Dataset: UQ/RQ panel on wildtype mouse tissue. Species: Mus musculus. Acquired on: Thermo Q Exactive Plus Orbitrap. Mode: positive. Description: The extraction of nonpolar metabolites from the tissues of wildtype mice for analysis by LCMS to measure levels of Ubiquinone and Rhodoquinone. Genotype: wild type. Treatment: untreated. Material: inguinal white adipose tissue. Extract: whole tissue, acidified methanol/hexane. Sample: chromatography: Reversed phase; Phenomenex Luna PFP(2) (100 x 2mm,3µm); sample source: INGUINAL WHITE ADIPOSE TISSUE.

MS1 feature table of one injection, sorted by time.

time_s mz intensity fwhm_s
252 744.6 4.2e4 15
252 906.6 3.6e4 9
252 720.0 3.3e4 3
252 698.5 3.3e4 10
252 786.6 3.0e4 25
252 852.6 2.9e4 3
252 640.5 2.8e4 11
252 717.6 2.8e4 18
252 689.5 2.8e4 11
252 671.5 2.6e4 8
252 652.5 2.6e4 7
252 781.1 2.5e4 10
252 714.5 2.5e4 10
252 654.5 2.3e4 7
252 715.5 2.3e4 9
252 710.6 2.3e4 14
252 668.5 2.1e4 9
252 638.5 2.0e4 5
252 842.7 1.8e4 6
252 718.5 1.8e4 20
252 613.6 1.7e4 8
252 833.6 1.7e4 13
252 650.5 1.4e4 6
252 611.5 1.4e4 15
252 609.5 1.4e4 7
252 605.0 1.4e4 12
252 897.2 1.2e4 6
252 613.6 1.1e4 3
252 667.5 1.1e4 15
252 625.5 9.9e3 17
253 794.1 3.5e4 12
253 823.6 2.9e4 8
253 663.0 2.1e4 3
253 841.7 2.0e4 9
253 852.1 2.0e4 9
253 743.6 1.9e4 9
253 797.6 1.9e4 9
253 762.6 1.8e4 6
253 657.5 4.3e4 4
253 693.5 3.7e4 9
253 815.6 1.9e4 5
253 798.6 1.6e4 14
254 612.6 4.5e4 7
254 678.0 4.4e4 12
254 649.0 3.9e4 12
254 694.0 3.2e4 11
254 823.1 3.1e4 10
254 624.5 1.9e4 5
254 699.4 1.4e4 33
254 725.6 1.1e4 6
254 724.1 1.0e4 5
254 653.4 9.8e3 9
255 765.1 4.6e4 11
255 794.6 4.1e4 15
255 749.6 3.6e4 4
255 787.6 3.3e4 9
255 851.6 3.2e4 10
255 938.7 3.1e4 8
255 881.3 2.9e4 7
255 824.6 2.5e4 6
255 645.5 2.3e4 9
255 733.6 2.2e4 26
255 814.6 2.1e4 9
255 654.5 2.0e4 2
255 853.6 1.7e4 20
255 721.5 1.6e4 9
255 859.6 1.6e4 9
255 727.5 1.5e4 7
255 873.8 1.3e4 10
255 795.1 1.1e4 11
255 783.6 1.6e4 15
255 693.0 1.5e4 10
255 807.6 1.5e4 7
255 667.6 1.2e4 8
256 870.7 3.4e4 9
256 883.3 1.1e4 12
257 879.3 3.1e4 11
257 731.6 2.7e4 2
257 837.6 2.1e4 13
257 983.6 1.8e4 5
257 640.5 3.0e4 5
258 624.5 3.6e4 4
258 600.5 3.5e4 6
258 757.6 3.4e4 9
258 654.6 3.3e4 3
258 728.6 3.2e4 16
258 743.6 2.8e4 5
258 714.6 2.4e4 9
258 872.8 2.4e4 15
258 812.6 2.3e4 22
258 683.5 2.0e4 7
258 713.6 1.9e4 30
258 754.6 1.8e4 9
258 930.7 1.7e4 11
258 850.6 1.3e4 12
258 877.6 1.1e4 14
258 998.7 1.1e4 10
258 611.6 1.1e4 5
258 658.5 4.5e4 21
258 694.6 4.1e4 7
258 652.6 4.0e4 8
258 684.6 4.0e4 10
258 796.6 4.0e4 14
258 700.5 3.9e4 4
258 938.7 3.9e4 2
258 702.5 3.8e4 19
258 643.5 3.5e4 12
258 604.5 3.5e4 11
258 810.6 3.3e4 6
258 710.6 3.1e4 4
258 696.6 2.9e4 6
258 741.6 2.8e4 10
258 668.6 2.7e4 5
258 731.6 2.7e4 6
258 747.5 2.6e4 9
258 820.6 2.6e4 11
258 650.5 2.6e4 4
258 754.6 2.4e4 5
258 617.5 2.4e4 11
258 874.6 2.4e4 9
258 817.6 2.4e4 16
258 705.5 2.3e4 11
258 666.7 2.3e4 5
258 825.6 2.1e4 15
258 651.6 2.1e4 7
258 992.7 2.0e4 13
258 727.6 1.9e4 4
258 623.5 1.8e4 6
258 753.6 1.8e4 4
258 990.7 1.8e4 6
258 682.5 1.8e4 15
258 792.6 1.7e4 7
258 978.7 1.6e4 2
258 878.7 1.4e4 13
259 843.6 2.7e4 7
259 715.6 2.7e4 16
259 738.6 2.7e4 10
259 692.0 2.6e4 10
259 783.6 2.0e4 4
259 687.5 1.9e4 4
259 615.4 1.8e4 3
259 833.6 1.7e4 12
259 637.6 1.5e4 5
259 862.6 1.4e4 15
259 723.6 1.1e4 3
259 607.5 1.1e4 7
260 857.7 2.9e4 6
260 622.5 2.5e4 10
260 899.7 1.8e4 9
260 649.5 1.3e4 2
260 695.4 4.3e4 5
260 740.6 2.8e4 4
260 643.5 2.7e4 4
260 779.1 2.6e4 9
260 712.5 2.6e4 10
260 871.7 2.4e4 6
260 630.8 1.3e4 15
261 721.1 3.4e4 9
261 774.6 2.6e4 5
261 798.6 2.3e4 6
261 655.4 1.6e4 7
261 702.4 3.7e4 13
261 611.3 2.0e4 6
261 646.8 9.2e3 8
262 699.6 2.1e4 8
262 743.6 2.1e4 5
263 810.7 2.5e4 4
263 630.6 2.5e4 23
263 808.1 2.2e4 7
263 652.5 3.3e4 2
264 782.6 3.3e4 5
264 628.5 2.8e4 6
264 728.6 1.6e4 6
265 644.5 3.8e4 10
265 704.5 2.8e4 26
265 738.6 2.5e4 6
265 684.5 2.4e4 4
265 668.6 1.4e4 2
265 652.6 4.5e4 3
265 825.7 3.6e4 3
265 617.5 3.6e4 3
265 626.5 3.1e4 3
265 779.6 3.1e4 3
265 894.2 2.9e4 6
265 636.6 2.7e4 12
265 853.7 1.9e4 14
265 609.5 1.8e4 5
265 676.5 1.8e4 20
265 610.6 1.8e4 3
266 850.7 4.1e4 6
266 608.6 2.6e4 9
266 766.7 2.3e4 14
266 710.5 2.1e4 4
266 923.2 1.9e4 5
266 639.6 1.2e4 8
266 726.5 2.9e4 4
267 667.5 1.8e4 2
267 677.6 1.0e4 10
268 628.5 3.3e4 6
268 686.4 3.0e4 21
